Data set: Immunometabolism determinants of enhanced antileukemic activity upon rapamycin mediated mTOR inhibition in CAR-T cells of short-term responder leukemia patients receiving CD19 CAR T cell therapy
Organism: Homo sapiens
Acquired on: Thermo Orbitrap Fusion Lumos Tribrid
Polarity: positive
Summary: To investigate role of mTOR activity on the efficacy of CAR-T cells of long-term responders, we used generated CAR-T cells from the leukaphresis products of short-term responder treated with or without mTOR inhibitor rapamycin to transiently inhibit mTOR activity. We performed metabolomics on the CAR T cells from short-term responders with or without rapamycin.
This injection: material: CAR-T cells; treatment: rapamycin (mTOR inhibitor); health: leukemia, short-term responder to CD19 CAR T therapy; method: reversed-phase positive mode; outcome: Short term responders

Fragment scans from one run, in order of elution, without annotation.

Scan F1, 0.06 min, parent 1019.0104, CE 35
strong (>30%): 183.842 199.919 386.272 472.279 636.768 730.292

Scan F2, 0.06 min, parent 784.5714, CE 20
strong (>30%): 149.602 149.615 149.627 178.292
medium (5-30%): 86.258 149.583 149.597 149.636 178.282 704.719

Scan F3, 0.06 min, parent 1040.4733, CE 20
strong (>30%): 112.003 119.095 122.010 216.159 242.778 356.846 445.074 687.565 929.434

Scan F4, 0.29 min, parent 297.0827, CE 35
strong (>30%): 73.047 91.057 266.999 281.051 283.030
medium (5-30%): 120.865 219.898 225.043 265.020 284.030

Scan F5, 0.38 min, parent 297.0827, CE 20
strong (>30%): 149.599 149.609 149.619 149.629 281.051
medium (5-30%): 49.147 52.469 103.535 149.591 149.637

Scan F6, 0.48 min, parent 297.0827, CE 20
strong (>30%): 281.051
medium (5-30%): 65.934 72.918 73.047 125.096 149.815 181.040 238.056 250.192

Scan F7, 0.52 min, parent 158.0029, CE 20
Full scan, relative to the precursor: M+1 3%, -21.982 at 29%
strong (>30%): 106.992 111.968 125.002
medium (5-30%): 55.934 78.997 95.973 96.961 97.007 114.971 135.945

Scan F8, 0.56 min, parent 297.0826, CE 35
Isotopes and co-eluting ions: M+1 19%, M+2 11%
strong (>30%): 73.047 91.057 281.051 283.031
medium (5-30%): 137.854 152.973 225.043 265.019 266.999 280.105

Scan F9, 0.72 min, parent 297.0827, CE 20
strong (>30%): 281.051
medium (5-30%): 56.030 94.882 283.030

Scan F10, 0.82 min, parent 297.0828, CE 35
strong (>30%): 73.047 91.057 281.051 283.030
medium (5-30%): 86.019 134.953 225.043 233.091 265.019 266.999

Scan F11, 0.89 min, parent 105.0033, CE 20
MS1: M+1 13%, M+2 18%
strong (>30%): 68.982 86.992 105.003

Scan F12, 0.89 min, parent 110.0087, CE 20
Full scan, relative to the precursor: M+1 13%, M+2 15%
strong (>30%): 42.034 61.999 68.952 69.070 70.012 70.980 79.018 82.118 88.990 95.060

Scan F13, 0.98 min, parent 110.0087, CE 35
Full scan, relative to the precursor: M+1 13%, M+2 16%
strong (>30%): 41.038 43.054 56.049 64.928 67.054 83.060 86.993

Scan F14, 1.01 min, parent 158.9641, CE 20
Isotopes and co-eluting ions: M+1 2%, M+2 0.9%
strong (>30%): 90.976

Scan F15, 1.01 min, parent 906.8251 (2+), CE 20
strong (>30%): 226.951 362.926 430.913 498.901 566.888 634.876 702.863
medium (5-30%): 770.850 838.838 906.825

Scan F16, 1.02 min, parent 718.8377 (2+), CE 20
strong (>30%): 242.925 378.900 446.887
medium (5-30%): 226.951 310.913 362.926 430.913 498.901 514.875 582.862

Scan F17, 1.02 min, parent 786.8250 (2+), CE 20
strong (>30%): 242.925 378.900 430.913 446.887 514.875
medium (5-30%): 226.951 362.926 498.901 566.888 582.862

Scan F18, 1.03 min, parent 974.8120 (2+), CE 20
strong (>30%): 430.913 498.901 566.888 634.875 702.862
medium (5-30%): 226.951 362.926 770.850 838.836 1042.798

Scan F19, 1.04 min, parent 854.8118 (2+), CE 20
strong (>30%): 446.887 514.874 582.862
medium (5-30%): 242.925 378.900 430.913 498.901 566.888 650.849 718.837

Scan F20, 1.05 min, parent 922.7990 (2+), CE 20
strong (>30%): 242.925 378.900 430.913 446.887 514.874 566.888 582.862 650.849
medium (5-30%): 498.901 718.836

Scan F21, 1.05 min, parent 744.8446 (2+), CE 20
strong (>30%): 226.952 242.925 362.926 378.900 430.914 446.888 566.888 634.876 702.863 770.850

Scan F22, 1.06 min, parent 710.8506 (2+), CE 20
strong (>30%): 226.951 242.925 362.926 378.900 430.913 446.887 566.888 634.875 702.862 770.849

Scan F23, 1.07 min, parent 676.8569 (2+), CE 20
strong (>30%): 226.952 242.925 362.926 378.900 430.914 446.888 498.901 566.888 634.876 702.863

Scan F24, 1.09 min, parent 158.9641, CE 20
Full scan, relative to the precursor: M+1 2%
strong (>30%): 90.976

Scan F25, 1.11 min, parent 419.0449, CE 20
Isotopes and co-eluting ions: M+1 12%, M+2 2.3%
strong (>30%): 283.070
medium (5-30%): 284.073
weak (<5%): 351.057

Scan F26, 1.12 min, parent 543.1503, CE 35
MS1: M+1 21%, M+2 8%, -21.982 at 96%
strong (>30%): 283.070
weak (<5%): 284.073

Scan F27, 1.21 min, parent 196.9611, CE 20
strong (>30%): 98.984

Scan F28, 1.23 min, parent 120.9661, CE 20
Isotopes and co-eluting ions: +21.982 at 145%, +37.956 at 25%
strong (>30%): 61.039
medium (5-30%): 84.959 93.070
weak (<5%): 43.018 105.070

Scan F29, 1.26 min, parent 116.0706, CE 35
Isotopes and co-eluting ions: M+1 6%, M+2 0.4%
strong (>30%): 70.065

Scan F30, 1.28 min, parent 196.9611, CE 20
strong (>30%): 98.984

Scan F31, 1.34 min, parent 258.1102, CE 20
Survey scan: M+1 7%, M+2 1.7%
strong (>30%): 104.107
medium (5-30%): 258.110

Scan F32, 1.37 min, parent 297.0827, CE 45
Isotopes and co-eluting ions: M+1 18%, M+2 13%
strong (>30%): 73.047 91.057 266.999 283.030
medium (5-30%): 75.026 225.042 265.019 268.996 281.051 285.027

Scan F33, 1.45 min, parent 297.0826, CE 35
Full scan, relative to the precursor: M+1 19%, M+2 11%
strong (>30%): 73.047 91.057 266.998 281.051 283.030
medium (5-30%): 87.921 225.043 227.022 265.019 284.031

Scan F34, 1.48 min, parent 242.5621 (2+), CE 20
strong (>30%): 76.039 104.107 179.048 308.091
medium (5-30%): 74.006 130.050 162.021 177.032 233.059 235.020

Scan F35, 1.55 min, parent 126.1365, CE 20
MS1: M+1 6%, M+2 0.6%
strong (>30%): 43.002 59.987 82.014 83.024 121.985

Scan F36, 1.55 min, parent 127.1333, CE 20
strong (>30%): 81.134
medium (5-30%): 80.131
weak (<5%): 63.101

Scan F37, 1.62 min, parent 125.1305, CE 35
strong (>30%): 79.124
medium (5-30%): 61.092
weak (<5%): 43.088 46.141 60.086 64.121 72.657 74.226 107.876 118.361

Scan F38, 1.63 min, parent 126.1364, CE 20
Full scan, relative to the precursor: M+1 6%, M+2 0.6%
strong (>30%): 126.136
medium (5-30%): 61.092 89.940
weak (<5%): 42.042 44.961 62.089 84.959 117.071

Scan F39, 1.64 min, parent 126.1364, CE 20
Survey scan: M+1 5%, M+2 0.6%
strong (>30%): 43.018 73.918 80.992 81.070 92.000 109.065 109.101 116.023

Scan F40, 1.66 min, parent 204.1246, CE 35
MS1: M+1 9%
strong (>30%): 85.028
medium (5-30%): 60.081

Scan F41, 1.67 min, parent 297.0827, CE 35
strong (>30%): 73.047 91.057 281.051 283.030
medium (5-30%): 136.062 225.043 265.020 266.999
weak (<5%): 94.091 225.777

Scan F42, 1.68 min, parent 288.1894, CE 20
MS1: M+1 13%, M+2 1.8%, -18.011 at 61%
strong (>30%): 271.182
medium (5-30%): 126.136 127.140 138.136 139.140 225.177 243.187 253.172
weak (<5%): 265.275 272.184

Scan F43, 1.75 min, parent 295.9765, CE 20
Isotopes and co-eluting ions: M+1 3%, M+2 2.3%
strong (>30%): 149.991 205.981 223.992
medium (5-30%): 87.991 106.001 151.973 161.991 177.986 180.002 204.974

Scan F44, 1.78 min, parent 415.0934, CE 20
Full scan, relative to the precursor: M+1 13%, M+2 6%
strong (>30%): 219.041
weak (<5%): 220.045

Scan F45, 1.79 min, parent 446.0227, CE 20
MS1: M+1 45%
strong (>30%): 205.981 206.984 207.022 207.055 223.992 224.995 268.989 313.045 341.040
medium (5-30%): 251.045

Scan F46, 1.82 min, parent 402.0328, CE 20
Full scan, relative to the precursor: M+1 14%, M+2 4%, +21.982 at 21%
strong (>30%): 205.981 223.992
medium (5-30%): 222.042
weak (<5%): 206.984 214.074 224.995 312.038 338.017 356.027 402.033

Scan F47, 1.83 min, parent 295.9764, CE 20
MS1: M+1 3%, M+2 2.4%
strong (>30%): 149.991 205.981 223.992
medium (5-30%): 87.991 106.001 152.007 161.991 180.002 204.975 222.985

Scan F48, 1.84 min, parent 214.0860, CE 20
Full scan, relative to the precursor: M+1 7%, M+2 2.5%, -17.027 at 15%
strong (>30%): 131.031 132.037 133.043 151.054 160.032
medium (5-30%): 130.024 141.015 142.021 150.047 179.048

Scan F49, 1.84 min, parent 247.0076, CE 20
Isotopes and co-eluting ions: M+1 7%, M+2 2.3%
strong (>30%): 106.001 149.991 205.981 223.992
medium (5-30%): 87.991 133.963 151.973 152.007 170.017 177.986

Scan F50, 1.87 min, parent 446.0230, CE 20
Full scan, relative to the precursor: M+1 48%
strong (>30%): 205.981 223.992
medium (5-30%): 222.043 312.038 356.028 402.033
weak (<5%): 224.994 268.048 313.045 338.017

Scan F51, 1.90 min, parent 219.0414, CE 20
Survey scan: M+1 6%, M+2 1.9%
strong (>30%): 219.041
medium (5-30%): 86.096
weak (<5%): 67.949 87.044 95.049 141.000 172.952 173.036 195.943

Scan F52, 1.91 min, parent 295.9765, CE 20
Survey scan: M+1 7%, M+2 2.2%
strong (>30%): 205.981 223.991
medium (5-30%): 106.001 149.991 151.973 152.006 161.991 177.986 180.002 204.975

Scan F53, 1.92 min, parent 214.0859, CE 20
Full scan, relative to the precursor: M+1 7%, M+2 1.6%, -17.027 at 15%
strong (>30%): 131.031 132.037 133.043 151.054 160.032
medium (5-30%): 112.014 130.024 142.021 150.048 179.049

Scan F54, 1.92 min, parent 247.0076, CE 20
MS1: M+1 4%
strong (>30%): 87.991 106.001 149.991 205.981 223.991
medium (5-30%): 133.963 151.973 152.007 168.001 170.017

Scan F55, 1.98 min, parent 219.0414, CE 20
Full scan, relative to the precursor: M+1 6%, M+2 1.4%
strong (>30%): 219.041
medium (5-30%): 73.028 84.044 87.044 140.097 156.982 176.034

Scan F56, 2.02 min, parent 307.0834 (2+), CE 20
strong (>30%): 84.044 130.050 355.074
medium (5-30%): 76.039 177.033 231.043 243.043 275.567 298.570 307.083

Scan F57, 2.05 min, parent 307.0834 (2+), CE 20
strong (>30%): 84.044 130.050 355.074
medium (5-30%): 76.039 177.033 231.043 235.021 243.043 275.567 298.570

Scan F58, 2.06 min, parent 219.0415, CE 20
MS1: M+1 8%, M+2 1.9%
strong (>30%): 86.096 219.041
medium (5-30%): 95.049 96.900 118.943 141.001 145.051 166.007 172.953 189.937

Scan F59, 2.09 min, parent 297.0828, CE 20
strong (>30%): 281.051
medium (5-30%): 148.091 153.929 209.183

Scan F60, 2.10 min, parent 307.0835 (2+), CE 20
strong (>30%): 84.044 130.050
medium (5-30%): 76.039 131.053 179.048 231.043 276.069 355.074 356.077 357.071
